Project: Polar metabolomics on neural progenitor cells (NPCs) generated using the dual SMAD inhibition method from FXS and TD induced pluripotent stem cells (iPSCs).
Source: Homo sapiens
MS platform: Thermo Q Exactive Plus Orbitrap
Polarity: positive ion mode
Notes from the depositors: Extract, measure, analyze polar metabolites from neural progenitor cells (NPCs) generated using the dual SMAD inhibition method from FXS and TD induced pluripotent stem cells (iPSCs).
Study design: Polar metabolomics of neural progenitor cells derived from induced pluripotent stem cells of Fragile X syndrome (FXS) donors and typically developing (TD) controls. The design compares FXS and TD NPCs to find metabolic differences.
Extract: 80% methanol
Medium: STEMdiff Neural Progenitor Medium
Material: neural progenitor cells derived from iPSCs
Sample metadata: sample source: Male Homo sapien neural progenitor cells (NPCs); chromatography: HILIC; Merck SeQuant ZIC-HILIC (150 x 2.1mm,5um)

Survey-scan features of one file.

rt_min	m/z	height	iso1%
7.79	406.070	1.8e5	-
7.79	283.075	1.4e5	-
7.79	199.108	1.3e5	-
7.79	183.102	1.3e5	-
7.79	305.070	9.0e4	-
7.82	335.094	5.9e5	-
7.82	232.043	3.8e5	-
7.82	214.067	2.7e5	-
7.82	380.151	2.2e5	-
7.82	161.092	1.8e5	-
7.82	121.063	1.8e5	-
7.82	441.156	1.5e5	-
7.82	149.060	1.5e5	-
7.84	198.043	3.0e5	-
7.84	139.018	2.4e5	-
7.84	241.029	2.1e5	-
7.84	213.090	2.0e5	-
7.84	258.088	1.9e5	-
7.84	180.062	1.6e5	-
7.84	97.992	1.5e5	-
7.84	406.131	1.3e5	-
7.86	326.149	4.9e5	-
7.86	688.114	3.7e5	-
7.86	343.164	2.9e5	-
7.86	72.056	2.5e5	-
7.86	429.159	1.9e5	-
7.89	233.063	5.0e5	-
7.91	87.079	4.3e5	-
7.91	154.059	3.7e5	-
7.91	389.179	2.8e5	-
7.91	220.118	2.7e5	-
7.91	115.050	2.4e5	-
7.91	136.048	2.3e5	-
7.91	710.095	2.1e5	-
7.91	193.095	1.8e5	-
7.93	296.066	5.8e5	-
7.93	131.343	5.5e5	-
7.93	132.446	3.0e5	-
7.93	203.223	2.6e5	-
7.93	210.196	2.3e5	-
7.93	361.087	2.1e5	-
7.93	100.040	1.8e5	-
7.93	125.038	1.8e5	-
7.96	129.060	6.7e5	-
7.96	284.106	5.6e5	-
7.96	132.819	5.2e5	-
7.96	407.075	3.0e5	-
7.96	230.027	1.6e5	-
7.96	368.156	1.1e5	-
7.98	106.087	5.4e5	-
7.98	281.030	2.4e5	-
7.98	259.107	2.3e5	-
7.98	446.159	2.0e5	-
7.98	381.135	1.8e5	-
7.98	114.111	1.4e5	-
7.98	495.075	1.4e5	-
7.98	89.071	1.3e5	-
7.98	72.045	9.8e4	-
8.00	88.113	4.1e5	-
8.00	340.153	3.4e5	-
8.00	194.077	2.8e5	-
8.00	168.032	2.6e5	-
8.00	98.097	1.8e5	-
8.00	128.356	1.6e5	-
8.03	131.082	3.6e5	-
8.03	385.003	3.5e5	-
8.03	165.051	3.2e5	-
8.03	213.072	2.2e5	-
8.03	112.112	2.1e5	-
8.03	306.062	2.0e5	-
8.05	370.052	4.3e5	-
8.05	347.085	2.8e5	-
8.05	291.118	2.2e5	-
8.05	218.150	1.9e5	-
8.05	192.040	1.6e5	-
8.07	217.129	4.7e5	-
8.07	163.133	2.5e5	-
8.07	298.116	2.0e5	-
8.07	116.107	1.9e5	-
8.07	158.081	1.5e5	-
8.10	73.085	1.4e5	-
8.12	130.033	3.2e5	-
8.12	225.054	3.0e5	-
8.12	388.341	2.2e5	-
8.15	147.052	3.8e5	-
8.15	130.029	3.6e5	-
8.15	708.079	2.6e5	-
8.15	377.203	2.0e5	-
8.15	473.199	1.7e5	-
8.17	542.068	5.6e5	-
8.17	130.037	5.5e5	-
8.17	147.100	3.9e5	-
8.17	84.037	2.2e5	-
8.17	84.052	2.1e5	-
8.17	84.050	2.0e5	-
8.17	100.051	2.0e5	-
8.17	91.030	1.9e5	-
8.19	73.790	5.6e5	-
8.19	130.773	4.2e5	-
8.19	337.096	2.6e5	-
8.19	184.181	2.4e5	-
8.19	112.023	1.8e5	-
8.19	95.013	1.6e5	-
8.22	278.065	6.3e5	-
8.22	112.040	5.2e5	-
8.22	125.071	4.9e5	-
8.22	85.042	4.0e5	-
8.22	293.145	3.6e5	-
8.22	315.128	2.2e5	-
8.22	89.080	2.0e5	-
8.22	103.050	1.9e5	-
8.22	213.048	1.8e5	-
8.22	385.174	1.6e5	-
8.24	156.065	5.0e5	-
8.24	92.017	4.8e5	-
8.24	129.333	4.7e5	-
8.24	220.081	2.7e5	-
8.24	79.042	2.5e5	-
8.24	210.072	2.2e5	-
8.24	331.092	2.2e5	-
8.24	361.056	2.0e5	-
8.26	315.115	6.1e5	-
8.26	130.003	5.1e5	-
8.26	147.949	4.4e5	-
8.26	84.041	3.8e5	-
8.26	130.775	3.3e5	-
8.26	75.100	2.9e5	-
8.26	345.078	1.9e5	-
8.26	147.511	1.9e5	-
8.26	461.184	1.7e5	-
8.29	126.022	6.6e5	-
8.29	146.213	5.9e5	-
8.29	129.332	4.3e5	-
8.29	85.052	2.8e5	-
8.29	149.077	2.7e5	-
8.29	383.039	2.7e5	-
8.29	281.062	2.4e5	-
8.31	366.064	3.5e5	-
8.31	147.091	3.5e5	-
8.31	122.072	2.6e5	-
8.31	112.087	2.0e5	-
8.33	116.034	4.3e5	-
8.33	219.995	3.3e5	-
8.33	125.082	2.6e5	-
8.33	210.196	2.5e5	-
8.33	206.147	2.0e5	-
8.33	142.061	1.5e5	-
8.33	311.164	1.2e5	-
8.36	148.060	5.4e5	-
8.36	177.025	4.0e5	-
8.36	415.143	2.8e5	-
8.36	117.066	2.1e5	-
8.36	381.079	1.5e5	-
8.36	84.055	1.0e5	-
8.36	94.045	8.4e4	-
8.38	495.102	5.1e5	-
8.38	112.051	3.8e5	-
8.38	344.065	3.3e5	-
8.38	221.003	3.1e5	-
8.38	260.074	1.9e5	-
8.38	238.092	1.8e5	-
8.38	278.135	1.5e5	-
8.38	246.181	1.5e5	-
8.38	317.095	1.3e5	-
8.38	220.133	1.3e5	-
8.38	183.101	1.2e5	-
8.38	476.129	1.2e5	-
8.38	416.373	1.2e5	-
8.38	72.045	1.1e5	-
8.38	143.154	8.9e4	-
8.38	408.272	7.5e4	-
8.38	340.267	6.3e4	-
8.40	235.129	4.9e5	-
8.40	233.077	3.0e5	-
8.40	250.051	2.4e5	-
8.40	203.223	1.5e5	-
8.40	295.113	1.3e5	-
8.40	120.081	9.7e4	-
8.40	214.099	8.6e4	-
8.40	137.071	8.1e4	-
8.40	149.096	7.5e4	-
8.40	428.275	7.1e4	-
8.43	164.067	6.0e5	-
8.43	276.155	2.1e5	-
8.43	204.134	1.9e5	-
8.43	159.149	1.4e5	-
8.43	374.036	1.4e5	-
8.43	220.118	1.3e5	-
8.43	240.142	1.0e5	-
8.43	199.108	9.9e4	-
8.45	407.269	2.2e5	-
8.45	263.087	2.1e5	-
8.45	195.088	2.0e5	-
8.45	329.193	1.7e5	-
8.45	124.041	1.6e5	-
8.45	541.161	1.5e5	-
8.45	380.241	1.1e5	-
8.45	141.051	1.1e5	-
8.45	76.076	9.7e4	-
8.45	279.093	7.6e4	-
